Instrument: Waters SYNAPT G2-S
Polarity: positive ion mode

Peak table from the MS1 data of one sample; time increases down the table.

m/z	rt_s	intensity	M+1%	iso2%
363.366	1056	4.6e2	-	-
764.205	1056	2.6e2	-	-
489.310	1056	2.5e2	-	-
368.421	1056	2.5e2	-	-
371.058	1056	2.5e2	-	-
689.185	1058	5.3e2	-	-
708.582	1058	3.7e2	-	-
751.219	1058	2.6e2	-	-
570.445	1058	2.4e2	-	-
166.083	1058	2.3e2	-	-
667.548	1059	3.8e2	-	-
637.294	1059	3.1e2	-	-
774.557	1059	2.4e2	-	-
214.248	1059	2.3e2	-	-
719.524	1060	4.5e2	-	-
742.480	1060	3.4e2	-	-
124.962	1060	2.9e2	-	-
634.103	1060	2.9e2	-	-
247.036	1061	3.5e2	-	-
360.330	1061	2.4e2	-	-
407.175	1061	2.3e2	-	-
402.213	1061	2.2e2	-	-
472.448	1061	2.2e2	-	-
651.561	1062	4.1e2	-	-
430.433	1062	3.0e2	-	-
556.432	1062	2.8e2	-	-
803.226	1063	4.9e2	-	-
704.521	1063	4.0e2	-	-
332.348	1063	2.4e2	-	-
505.092	1063	2.4e2	-	-
707.582	1064	4.5e2	-	-
658.493	1064	2.2e2	-	-
704.528	1066	5.2e2	-	-
422.463	1066	4.9e2	-	-
408.352	1066	3.8e2	-	-
351.108	1066	3.4e2	-	-
318.071	1066	3.3e2	-	-
539.148	1066	3.1e2	-	-
663.441	1066	2.9e2	-	-
163.072	1066	2.2e2	-	-
